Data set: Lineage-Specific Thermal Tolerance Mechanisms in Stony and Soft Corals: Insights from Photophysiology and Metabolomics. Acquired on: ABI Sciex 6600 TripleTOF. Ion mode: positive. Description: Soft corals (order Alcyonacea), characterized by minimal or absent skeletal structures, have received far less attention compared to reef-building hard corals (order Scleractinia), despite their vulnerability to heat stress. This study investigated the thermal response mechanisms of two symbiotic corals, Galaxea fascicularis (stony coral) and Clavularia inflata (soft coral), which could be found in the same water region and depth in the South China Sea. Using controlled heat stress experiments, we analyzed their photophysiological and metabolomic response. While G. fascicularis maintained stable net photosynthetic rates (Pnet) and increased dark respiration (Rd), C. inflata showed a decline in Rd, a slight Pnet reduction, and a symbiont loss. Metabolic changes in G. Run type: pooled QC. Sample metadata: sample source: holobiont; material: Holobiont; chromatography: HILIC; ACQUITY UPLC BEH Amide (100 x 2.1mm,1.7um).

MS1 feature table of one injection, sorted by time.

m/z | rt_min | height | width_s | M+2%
818.603 | 1.78 | 5.5e6 | 16 | -
403.284 | 1.78 | 3.9e6 | 8 | -
311.237 | 1.78 | 1.3e6 | 5 | -
550.222 | 1.78 | 1.3e6 | 9 | -
804.584 | 1.78 | 1.1e6 | 10 | -
784.295 | 1.78 | 1.1e6 | 8 | -
821.575 | 1.79 | 3.8e6 | 25 | -
790.574 | 1.79 | 2.1e6 | 15 | -
532.384 | 1.79 | 1.9e6 | 6 | -
126.091 | 1.79 | 1.7e6 | 68 | -
272.295 | 1.80 | 3.5e6 | 9 | -
561.304 | 1.80 | 2.3e6 | 7 | -
800.681 | 1.80 | 2.0e6 | 3 | -
299.200 | 1.80 | 1.1e6 | 9 | -
432.280 | 1.81 | 2.5e6 | 10 | -
828.271 | 1.81 | 1.1e6 | 9 | -
173.107 | 1.81 | 1.1e6 | 4 | -
696.541 | 1.81 | 1.1e6 | 11 | -
799.593 | 1.81 | 1.1e6 | 4 | -
377.269 | 1.82 | 9.0e6 | 7 | -
178.098 | 1.82 | 1.1e6 | 5 | -
285.221 | 1.83 | 2.9e6 | 7 | -
808.581 | 1.83 | 1.3e6 | 30 | -
822.586 | 1.84 | 3.4e6 | 25 | -
556.348 | 1.84 | 2.6e6 | 5 | -
260.113 | 1.84 | 2.1e6 | 10 | -
267.211 | 1.84 | 1.1e6 | 7 | -
102.091 | 1.85 | 4.2e6 | 56 | -
280.264 | 1.85 | 3.6e6 | 7 | -
283.129 | 1.85 | 2.3e6 | 25 | -
798.591 | 1.85 | 1.9e6 | 12 | -
169.101 | 1.85 | 1.8e6 | 9 | -
126.066 | 1.85 | 1.4e6 | 54 | -
834.578 | 1.85 | 1.3e6 | 18 | -
335.258 | 1.85 | 1.3e6 | 4 | -
88.956 | 1.86 | 1.6e7 | 18 | -
89.068 | 1.86 | 7.7e6 | 15 | -
140.107 | 1.86 | 3.2e6 | 98 | -
263.237 | 1.86 | 2.0e6 | 5 | -
163.148 | 1.86 | 1.8e6 | 5 | -
74.097 | 1.86 | 1.4e6 | 13 | -
791.576 | 1.86 | 1.3e6 | 9 | -
371.145 | 1.88 | 1.2e7 | 15 | -
313.274 | 1.88 | 9.0e6 | 8 | -
282.120 | 1.88 | 4.7e6 | 7 | -
88.954 | 1.88 | 3.2e6 | 16 | -
407.374 | 1.88 | 2.5e6 | 7 | -
331.284 | 1.88 | 2.4e6 | 7 | -
777.607 | 1.88 | 2.4e6 | 15 | -
95.086 | 1.88 | 2.1e6 | 9 | -
794.650 | 1.88 | 1.8e6 | 8 | -
117.070 | 1.88 | 1.7e6 | 6 | -
357.155 | 1.88 | 1.7e6 | 21 | -
524.416 | 1.88 | 1.6e6 | 5 | -
81.070 | 1.88 | 1.5e6 | 36 | -
298.274 | 1.88 | 1.5e6 | 9 | -
267.135 | 1.88 | 1.2e6 | 8 | -
215.179 | 1.89 | 1.3e7 | 6 | -
331.227 | 1.89 | 6.2e6 | 7 | -
275.201 | 1.89 | 5.7e6 | 6 | -
549.247 | 1.89 | 5.6e6 | 7 | -
91.054 | 1.89 | 4.4e6 | 9 | -
515.319 | 1.89 | 4.3e6 | 8 | -
213.164 | 1.89 | 3.5e6 | 7 | -
175.148 | 1.89 | 3.5e6 | 7 | -
176.093 | 1.89 | 3.2e6 | 26 | -
105.070 | 1.89 | 3.0e6 | 8 | -
118.065 | 1.89 | 2.5e6 | 9 | -
161.132 | 1.89 | 2.3e6 | 8 | -
187.148 | 1.89 | 2.1e6 | 7 | -
145.101 | 1.89 | 2.1e6 | 9 | -
171.117 | 1.89 | 2.1e6 | 9 | -
261.221 | 1.89 | 2.0e6 | 9 | -
510.364 | 1.89 | 2.0e6 | 4 | -
89.179 | 1.89 | 1.9e6 | 20 | -
529.372 | 1.89 | 1.8e6 | 7 | -
136.062 | 1.89 | 1.8e6 | 11 | -
806.611 | 1.89 | 1.7e6 | 8 | -
183.117 | 1.89 | 1.7e6 | 7 | -
825.608 | 1.89 | 1.6e6 | 22 | -
191.154 | 1.89 | 1.6e6 | 40 | -
339.119 | 1.89 | 1.5e6 | 15 | -
197.133 | 1.89 | 1.5e6 | 6 | -
241.119 | 1.89 | 1.4e6 | 3 | -
185.132 | 1.89 | 1.2e6 | 6 | -
239.179 | 1.90 | 1.2e7 | 7 | -
229.195 | 1.90 | 9.7e6 | 6 | -
535.288 | 1.90 | 9.1e6 | 7 | -
493.280 | 1.90 | 5.8e6 | 7 | -
542.333 | 1.90 | 5.2e6 | 7 | -
282.279 | 1.90 | 4.4e6 | 5 | -
173.133 | 1.90 | 3.9e6 | 8 | -
780.636 | 1.90 | 3.5e6 | 9 | -
159.117 | 1.90 | 3.3e6 | 7 | -
605.570 | 1.90 | 3.2e6 | 7 | -
827.597 | 1.90 | 2.8e6 | 28 | -
347.222 | 1.90 | 2.8e6 | 8 | -
131.086 | 1.90 | 2.5e6 | 8 | -
511.290 | 1.90 | 2.2e6 | 7 | -
555.327 | 1.90 | 2.1e6 | 5 | -
348.311 | 1.90 | 2.0e6 | 4 | -
86.957 | 1.90 | 1.9e6 | 28 | -
654.454 | 1.90 | 1.9e6 | 5 | -
604.478 | 1.90 | 1.8e6 | 4 | -
119.060 | 1.90 | 1.7e6 | 26 | -
133.101 | 1.90 | 1.7e6 | 7 | -
207.124 | 1.90 | 1.6e6 | 55 | -
544.346 | 1.90 | 1.6e6 | 7 | -
229.159 | 1.90 | 1.6e6 | 5 | -
85.511 | 1.90 | 1.5e6 | 24 | -
259.206 | 1.91 | 1.1e7 | 7 | -
766.574 | 1.91 | 6.8e6 | 24 | -
530.333 | 1.91 | 6.8e6 | 7 | -
241.195 | 1.91 | 4.7e6 | 8 | -
586.556 | 1.91 | 4.3e6 | 8 | -
353.269 | 1.91 | 3.8e6 | 7 | -
730.345 | 1.91 | 3.5e6 | 3 | -
244.263 | 1.91 | 3.4e6 | 7 | -
587.229 | 1.91 | 2.9e6 | 11 | -
345.206 | 1.91 | 2.0e6 | 9 | -
600.240 | 1.91 | 1.9e6 | 21 | -
266.125 | 1.91 | 1.9e6 | 4 | -
618.582 | 1.91 | 1.7e6 | 6 | -
119.086 | 1.91 | 1.6e6 | 11 | -
226.108 | 1.91 | 1.5e6 | 9 | -
88.514 | 1.92 | 7.2e6 | 34 | -
780.590 | 1.92 | 4.2e6 | 26 | -
494.405 | 1.92 | 3.6e6 | 7 | -
626.461 | 1.92 | 3.1e6 | 9 | -
590.463 | 1.92 | 2.4e6 | 7 | -
519.182 | 1.92 | 2.3e6 | 44 | -
796.520 | 1.92 | 1.7e6 | 6 | -
824.653 | 1.92 | 1.6e6 | 5 | -
339.253 | 1.93 | 7.5e6 | 4 | -
784.614 | 1.93 | 7.3e6 | 40 | -
776.603 | 1.93 | 5.3e6 | 18 | -
177.066 | 1.93 | 4.7e6 | 13 | -
612.445 | 1.93 | 3.6e6 | 6 | -
321.242 | 1.93 | 3.5e6 | 4 | -
85.399 | 1.93 | 2.8e6 | 24 | -
784.296 | 1.93 | 1.8e6 | 18 | -
229.120 | 1.93 | 1.6e6 | 13 | -
590.551 | 1.93 | 1.6e6 | 7 | -
479.300 | 1.93 | 1.5e6 | 7 | -
512.188 | 1.93 | 1.5e6 | 25 | -
780.552 | 1.93 | 1.2e6 | 12 | -
810.598 | 1.94 | 1.1e7 | 16 | -
687.249 | 1.94 | 7.3e6 | 75 | -
772.572 | 1.94 | 7.0e6 | 14 | -
774.587 | 1.94 | 6.5e6 | 15 | -
604.566 | 1.94 | 6.3e6 | 8 | -
221.065 | 1.94 | 5.1e6 | 8 | -
84.081 | 1.94 | 3.7e6 | 14 | -
85.089 | 1.94 | 3.4e6 | 8 | -
501.398 | 1.94 | 3.3e6 | 12 | -
476.307 | 1.94 | 2.4e6 | 7 | -
572.208 | 1.94 | 2.2e6 | 19 | -
744.590 | 1.94 | 1.9e6 | 10 | -
783.573 | 1.94 | 1.9e6 | 14 | -
571.201 | 1.94 | 1.5e6 | 14 | -
752.603 | 1.95 | 5.3e6 | 9 | -
701.264 | 1.95 | 5.2e6 | 96 | -
230.140 | 1.95 | 2.7e6 | 73 | -
771.601 | 1.95 | 2.4e6 | 20 | -
781.594 | 1.95 | 2.3e6 | 36 | -
452.214 | 1.95 | 1.7e6 | 16 | -
966.665 | 1.95 | 1.6e6 | 10 | -
548.393 | 1.95 | 1.2e6 | 7 | -
772.615 | 1.95 | 1.1e6 | 5 | -
199.078 | 1.96 | 9.5e6 | 5 | -
357.130 | 1.96 | 4.7e6 | 9 | -
796.584 | 1.96 | 4.0e6 | 12 | -
786.591 | 1.96 | 2.9e6 | 16 | -
162.077 | 1.96 | 2.6e6 | 35 | -
324.145 | 1.96 | 2.0e6 | 9 | -
673.265 | 1.96 | 1.6e6 | 24 | -
549.190 | 1.96 | 1.6e6 | 8 | -
389.156 | 1.96 | 1.6e6 | 9 | -
276.268 | 1.96 | 1.4e6 | 9 | -
499.382 | 1.96 | 1.2e6 | 9 | -
190.134 | 1.96 | 1.1e6 | 4 | -
609.250 | 1.97 | 1.3e7 | 7 | 19
616.202 | 1.97 | 5.3e6 | 9 | -
795.502 | 1.97 | 5.0e6 | 6 | -
806.321 | 1.97 | 4.1e6 | 6 | -
472.193 | 1.97 | 4.0e6 | 26 | -
773.575 | 1.97 | 4.0e6 | 13 | -
688.252 | 1.97 | 3.6e6 | 14 | -
906.409 | 1.97 | 3.3e6 | 7 | -
782.569 | 1.97 | 3.3e6 | 8 | -
630.180 | 1.97 | 3.3e6 | 9 | -
547.235 | 1.97 | 3.2e6 | 4 | -
184.108 | 1.97 | 3.1e6 | 8 | -
257.128 | 1.97 | 2.4e6 | 5 | -
979.678 | 1.97 | 2.3e6 | 10 | -
773.520 | 1.97 | 1.8e6 | 3 | -
592.224 | 1.97 | 1.6e6 | 5 | -
424.172 | 1.97 | 1.4e6 | 6 | -
723.319 | 1.97 | 1.4e6 | 8 | -
738.589 | 1.97 | 1.4e6 | 4 | -
